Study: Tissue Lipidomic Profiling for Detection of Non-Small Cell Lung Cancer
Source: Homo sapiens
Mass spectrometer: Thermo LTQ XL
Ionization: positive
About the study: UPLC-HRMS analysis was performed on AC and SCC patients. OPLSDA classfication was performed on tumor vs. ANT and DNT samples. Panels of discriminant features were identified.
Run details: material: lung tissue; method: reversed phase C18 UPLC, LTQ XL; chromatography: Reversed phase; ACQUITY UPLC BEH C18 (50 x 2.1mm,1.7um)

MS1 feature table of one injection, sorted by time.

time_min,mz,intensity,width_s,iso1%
1.61,198.187,9.1e3,14,-
1.61,266.174,7.6e3,16,-
1.61,244.222,7.4e3,14,-
1.61,208.171,7.3e3,20,-
1.61,244.167,6.6e3,16,-
1.61,173.125,5.5e3,18,-
1.61,142.122,5.1e3,14,-
1.61,119.085,4.5e3,16,-
1.61,138.054,4.4e3,53,-
1.61,54.117,3.7e3,20,-
1.64,93.069,5.3e4,18,-
1.64,198.184,5.0e4,18,9
1.64,109.100,4.8e4,9,-
1.64,211.168,4.6e4,9,-
1.64,174.135,4.4e4,18,-
1.64,771.648,4.4e4,11,-
1.64,193.158,3.0e4,14,-
1.64,430.361,2.7e4,23,-
1.64,221.174,2.6e4,11,-
1.64,175.147,2.3e4,16,-
1.64,111.080,2.2e4,18,-
1.64,430.366,2.1e4,18,37
1.64,97.064,1.8e4,11,-
1.64,181.160,1.6e4,16,-
1.64,83.048,1.6e4,14,-
1.64,266.171,1.5e4,11,-
1.64,105.069,1.5e4,9,-
1.64,199.305,1.3e4,18,-
1.64,125.095,1.2e4,9,-
1.64,91.053,1.2e4,18,-
1.64,216.194,1.1e4,11,-
1.64,61.048,1.1e4,18,-
1.64,128.106,1.0e4,18,-
1.64,83.085,1.0e4,16,-
1.64,117.069,1.0e4,18,-
1.64,127.074,9.0e3,18,-
1.64,444.376,8.8e3,25,-
1.64,668.605,8.3e3,9,-
1.64,229.205,7.9e3,14,-
1.64,249.168,7.4e3,11,-
1.64,211.171,6.9e3,14,-
1.64,222.182,6.2e3,16,-
1.64,145.100,4.8e3,18,-
1.64,53.546,4.0e3,18,-
1.64,445.372,3.8e3,16,-
1.68,244.197,3.5e4,20,19
1.68,214.179,2.4e4,20,-
1.68,967.142,5.2e3,11,-
1.72,431.381,2.3e4,11,35
1.72,454.360,7.4e3,14,-
1.72,445.396,5.6e3,27,-
1.72,230.174,5.5e3,40,-
1.72,189.096,2.9e3,47,-
1.72,54.128,2.4e3,9,-
1.72,163.132,2.3e3,21,-
1.72,105.110,2.0e3,12,-
1.76,149.133,6.9e3,25,-
1.76,508.371,4.9e3,12,-
1.76,185.075,2.4e3,14,-
1.80,391.286,1.6e4,43,17
1.80,197.416,1.2e4,16,-
1.80,334.312,5.5e3,9,-
1.80,120.064,4.2e3,19,-
1.80,301.143,2.7e3,12,-
1.80,300.288,2.3e3,23,-
1.80,158.095,2.0e3,33,-
1.84,130.158,3.5e4,28,-
1.84,382.365,5.1e3,9,-
1.84,510.395,4.7e3,9,-
1.84,151.034,3.7e3,42,-
1.84,213.148,1.4e3,21,-
1.88,467.328,2.5e4,12,-
1.88,558.431,1.8e4,12,-
1.88,510.387,1.4e4,12,-
1.88,100.111,4.3e3,32,-
1.88,101.070,3.8e3,12,-
1.88,153.101,3.5e3,16,-
1.88,326.268,3.2e3,28,-
1.91,334.308,1.2e4,14,-
1.91,558.440,1.2e4,14,-
1.91,386.329,3.9e3,16,-
1.91,386.253,3.6e3,30,-
1.91,145.016,3.0e3,38,-
1.91,488.318,2.5e3,30,-
1.91,452.299,2.0e3,33,-
1.91,175.120,1.9e3,9,-
1.95,103.111,3.7e4,23,-
1.95,456.400,2.3e4,12,23
1.95,482.416,1.5e4,9,-
1.95,482.422,7.0e3,12,-
1.95,432.235,4.0e3,26,-
1.95,218.140,3.6e3,19,-
1.95,173.077,2.9e3,21,-
1.95,338.343,2.8e3,14,-
1.95,113.089,2.6e3,19,-
1.95,364.242,2.4e3,90,-
1.95,76.075,2.1e3,26,-
1.99,468.348,3.8e3,9,-
1.99,150.111,3.6e3,23,-
1.99,96.043,3.2e3,106,-
1.99,422.283,2.8e3,21,-
1.99,130.122,2.8e3,21,-
1.99,122.080,2.7e3,35,-
1.99,242.210,2.7e3,14,-
1.99,400.344,2.6e3,19,-
1.99,149.021,2.3e3,33,-
1.99,179.090,2.2e3,19,-
1.99,540.344,2.0e3,28,-
1.99,54.117,1.9e3,12,-
1.99,275.276,1.7e3,14,-
1.99,217.103,1.7e3,78,-
1.99,154.745,1.4e3,12,-
2.03,213.005,2.7e3,21,-
2.03,244.263,2.5e3,16,-
2.03,181.132,2.3e3,21,-
2.03,315.803,1.7e3,14,-
2.07,139.049,5.2e4,23,-
2.07,88.075,4.7e4,30,-
2.07,116.142,2.4e4,26,-
2.07,142.025,2.3e4,88,-
2.07,301.139,8.7e3,33,-
2.07,97.075,3.4e3,26,-
2.07,143.117,3.3e3,106,-
2.07,185.626,2.3e3,14,-
2.07,430.782,2.2e3,21,-
2.07,99.091,1.5e3,21,-
2.11,74.096,7.1e3,28,-
2.11,429.289,2.5e3,12,-
2.11,111.054,2.1e3,31,-
2.11,258.168,2.1e3,21,-
2.11,241.788,1.8e3,9,-
2.15,272.224,6.5e3,9,-
2.15,232.153,3.0e3,156,-
2.15,623.604,2.7e3,19,-
2.15,244.153,2.3e3,61,-
2.15,318.302,2.3e3,23,-
2.15,186.112,1.9e3,35,-
2.15,288.180,1.6e3,21,-
2.15,199.132,1.5e3,33,-
2.15,191.022,1.3e3,14,-
2.19,436.336,3.4e4,9,-
2.19,90.976,2.6e4,16,-
2.19,328.282,3.9e3,80,-
2.19,245.934,3.7e3,40,-
2.19,254.210,3.6e3,9,-
2.19,488.390,3.3e3,33,-
2.19,445.737,2.6e3,38,-
2.19,132.002,2.1e3,19,-
2.19,103.086,1.4e3,12,-
2.23,301.319,1.2e4,9,-
2.23,306.275,7.2e3,9,-
2.23,429.835,4.7e3,16,-
2.23,301.324,4.3e3,9,-
2.23,214.180,2.9e3,33,-
2.23,286.691,2.8e3,33,-
2.23,242.176,2.4e3,21,-
2.23,54.118,2.2e3,26,-
2.27,327.335,3.7e4,12,17
2.27,197.414,1.3e4,19,-
2.27,195.123,1.2e4,12,-
2.27,142.937,1.2e4,21,-
2.27,394.259,7.1e3,9,-
2.27,368.244,5.2e3,9,-
2.27,256.177,3.3e3,33,-
2.27,225.195,2.8e3,16,-
2.27,64.019,2.7e3,14,-
2.27,231.115,2.6e3,33,-
2.27,184.984,2.4e3,52,-
2.27,197.332,2.3e3,9,-
2.27,193.975,2.2e3,16,-
2.27,274.973,2.2e3,19,-
2.27,124.038,1.8e3,49,-
2.31,332.290,2.7e4,12,19
2.31,392.285,1.3e4,16,-
2.31,456.444,8.3e3,12,-
2.31,365.242,6.0e3,68,-
2.31,332.295,5.6e3,16,-
2.31,84.082,3.6e3,38,-
2.31,171.992,2.9e3,47,-
2.31,164.919,2.6e3,23,-
2.31,120.065,2.5e3,54,-
2.31,197.493,2.3e3,9,-
2.31,245.195,2.3e3,21,-
2.31,60.446,2.0e3,59,-
2.31,78.951,1.7e3,35,-
2.34,456.437,1.6e4,12,20
2.34,327.339,8.4e3,12,-
2.34,184.074,7.7e3,28,-
2.34,284.299,5.9e3,12,-
2.34,296.257,2.4e3,47,-
2.34,797.203,2.0e3,57,-
2.38,413.263,1.4e4,16,18
2.38,638.332,8.1e3,12,-
2.38,212.150,5.0e3,35,-
2.38,552.405,3.0e3,12,-
2.38,54.111,2.8e3,61,-
2.38,244.263,2.0e3,16,-
2.38,54.118,1.7e3,9,-
2.42,413.268,6.5e3,31,-
2.42,158.964,2.3e3,52,-
2.42,249.620,1.7e3,40,-
2.46,436.336,1.7e4,12,-
2.46,353.350,5.2e3,9,-
2.46,162.113,4.9e3,33,-
2.46,358.305,4.6e3,9,-
2.46,414.354,4.6e3,9,-
2.46,100.075,3.4e3,16,-
2.46,201.111,2.5e3,66,-
2.46,270.242,1.5e3,35,-
2.46,230.247,1.4e3,45,-
2.50,436.342,1.6e4,19,-
2.50,645.623,1.2e4,12,-
2.50,201.162,4.7e3,9,-
2.50,130.085,3.7e3,50,-
2.50,237.183,2.5e3,12,-
2.50,229.142,2.2e3,26,-
2.50,490.421,2.2e3,14,-
2.50,239.150,1.8e3,12,-
2.50,171.006,1.7e3,40,-
2.50,386.325,1.7e3,16,-
2.50,178.158,1.7e3,55,-
2.50,206.088,1.5e3,28,-
2.54,476.371,1.4e4,9,-
2.54,481.326,1.1e4,12,-
2.54,312.324,8.3e3,9,-
2.54,443.264,3.8e3,12,-
2.54,618.930,2.5e3,9,-
2.54,245.937,2.1e3,31,-
2.54,197.500,2.0e3,14,-
2.54,272.185,1.4e3,14,-
2.58,197.414,1.1e4,14,-
2.58,232.048,3.7e3,90,-
2.58,186.220,3.2e3,113,-
2.58,54.108,2.8e3,50,-
2.58,188.127,2.7e3,137,-
2.58,97.075,2.7e3,35,-
2.58,214.090,2.6e3,16,-
2.58,179.090,2.5e3,73,-
2.58,315.782,2.2e3,14,-
2.58,78.945,1.4e3,24,-
2.62,228.196,3.4e4,19,-
2.62,336.329,6.4e3,19,-
2.62,142.938,3.2e3,33,-
2.62,386.258,3.1e3,40,-
2.62,102.132,2.6e3,45,-
2.62,370.293,2.5e3,66,-
2.62,97.039,2.1e3,14,-
2.62,211.168,2.0e3,28,-
2.62,121.039,1.9e3,69,-
2.62,240.146,1.7e3,28,-
2.62,103.132,1.5e3,12,-
2.66,171.991,6.6e3,62,-
2.66,300.200,3.3e3,19,-
2.66,172.134,3.3e3,59,-
2.66,158.117,2.8e3,28,-
2.66,200.127,1.8e3,19,-
2.66,159.112,1.3e3,21,-
2.70,60.044,5.0e4,68,-
2.70,61.064,3.2e4,68,-
2.70,112.086,1.5e4,28,-
2.70,301.139,1.5e4,59,-
2.70,408.266,4.3e3,52,-
2.70,618.913,2.8e3,12,-
2.70,488.322,2.8e3,55,-
2.70,517.342,2.3e3,24,-
2.70,181.133,2.3e3,57,-
2.70,241.765,2.3e3,12,-
2.70,258.172,2.0e3,12,-
2.70,466.308,2.0e3,62,-
2.70,213.148,1.5e3,26,-
2.70,175.130,1.4e3,26,-
2.70,160.180,1.4e3,19,-
2.70,237.147,1.2e3,17,-
2.74,430.285,4.5e3,55,-
2.74,368.422,4.4e3,12,-
2.74,110.059,4.1e3,24,-
2.74,213.017,3.7e3,73,-
2.74,205.076,3.2e3,80,-
2.74,967.050,2.6e3,12,-
2.74,275.210,2.5e3,19,-
2.74,350.889,2.2e3,21,-
2.74,173.079,2.1e3,43,-
2.74,386.352,1.9e3,26,-
2.74,131.161,1.8e3,55,-
2.78,125.985,4.4e4,111,-
2.78,384.353,5.2e3,26,-
2.78,280.164,4.2e3,68,-
2.78,150.112,3.4e3,19,-
2.78,518.330,2.6e3,83,-
2.78,429.294,2.3e3,40,-
2.78,158.096,1.7e3,50,-
2.78,286.947,1.6e3,21,-
2.78,274.973,1.4e3,12,-
2.82,61.064,3.1e4,31,-
2.82,138.054,4.9e3,28,-
2.82,239.163,2.7e3,33,-
2.82,666.422,1.6e3,21,-
2.86,452.291,5.4e3,38,-
2.86,386.253,4.9e3,36,32
2.86,538.140,3.9e3,21,-
2.86,431.175,2.7e3,12,-
2.86,280.262,2.0e3,26,-
2.90,88.075,3.7e4,26,-
2.90,473.316,2.4e3,52,-
2.90,443.418,1.3e3,14,-
2.94,168.124,4.1e3,31,-
2.94,496.318,3.9e3,21,-
2.94,143.080,3.3e3,55,-
2.94,186.111,2.3e3,48,-
2.94,302.143,2.1e3,36,-
2.94,186.046,1.9e3,17,-
2.94,189.096,1.9e3,12,-
2.94,111.054,1.8e3,45,-
2.94,422.026,1.6e3,33,-
2.94,125.328,1.5e3,33,-
2.97,60.044,5.1e4,109,-
2.97,152.947,6.1e3,26,-
2.97,81.987,1.9e3,17,-
2.97,169.121,1.8e3,48,-
2.97,84.959,1.7e3,59,-
2.97,350.265,1.6e3,21,-
2.97,89.070,1.6e3,31,-
3.01,103.111,3.8e4,14,-
3.01,406.331,1.3e4,47,-
3.01,102.125,1.1e4,38,-
3.01,385.353,6.6e3,59,-
3.01,72.080,6.3e3,29,-
3.01,100.075,5.5e3,29,-
3.01,384.339,2.3e3,17,-
3.01,97.039,2.2e3,36,-
3.01,58.064,2.1e3,24,-
3.01,186.040,1.9e3,31,-
3.01,126.054,1.9e3,59,-
3.01,279.152,1.8e3,21,-
3.01,160.132,1.5e3,19,-
3.01,211.132,1.5e3,19,-
3.05,195.122,2.7e4,54,-
3.05,152.946,6.0e3,21,-
3.05,318.298,5.7e3,26,-
3.05,430.279,5.6e3,43,45
3.05,153.101,4.7e3,36,-
3.05,246.168,4.3e3,64,-
3.05,245.934,3.1e3,57,-
3.05,185.626,2.5e3,69,-
3.05,444.296,2.3e3,29,-
3.05,474.810,2.3e3,78,-
3.05,187.127,1.8e3,19,-
3.05,171.005,1.8e3,19,-
3.05,245.098,1.7e3,19,-
3.05,102.134,1.7e3,21,-
3.05,225.195,1.6e3,17,-
3.05,53.542,1.5e3,19,-
3.05,1142.303,1.5e3,14,-
3.09,85.058,1.2e4,52,14
3.09,101.070,5.9e3,31,-
3.09,142.026,5.3e3,26,-
3.09,428.387,4.3e3,55,-
3.09,186.222,2.3e3,26,-
3.13,173.077,5.1e3,26,-
3.13,282.903,4.5e3,52,-
3.13,174.128,3.3e3,54,-
3.13,213.148,2.1e3,33,-
3.13,429.289,1.7e3,24,-
3.13,54.106,1.2e3,19,-
3.17,151.096,3.5e4,29,-
3.17,510.446,5.8e3,12,-
3.17,408.271,3.2e3,54,-
3.17,172.151,2.9e3,36,-
3.17,97.075,2.9e3,43,-
3.17,138.055,2.1e3,19,-
3.17,230.138,1.9e3,14,-
3.17,164.007,1.9e3,21,-
3.17,539.858,1.7e3,29,-
3.17,115.086,1.5e3,12,-
3.17,316.319,1.3e3,19,-
3.21,130.158,5.1e4,43,-
3.21,116.142,2.5e4,47,-
3.21,69.044,2.3e4,76,-
3.21,392.290,3.8e3,21,-
3.21,484.433,3.3e3,14,-
3.21,238.005,2.8e3,59,-
3.21,264.965,2.2e3,38,-
3.21,518.338,2.0e3,24,-
3.25,199.306,6.7e3,19,-
3.25,429.818,3.5e3,12,-
3.25,171.992,3.3e3,33,-
3.25,168.015,3.0e3,66,-
3.25,122.080,2.7e3,57,-
3.25,797.217,1.7e3,29,-
3.25,496.325,1.6e3,24,-
3.25,200.127,1.6e3,14,-
3.25,294.877,1.5e3,38,-
3.25,275.275,1.4e3,12,-
3.25,191.032,1.4e3,17,-
3.25,229.142,1.2e3,14,-
3.29,152.946,6.5e3,12,-
3.29,167.009,2.1e3,31,-
3.33,168.122,3.9e4,76,-
3.33,220.935,6.2e3,9,-
3.33,493.353,3.9e3,10,-
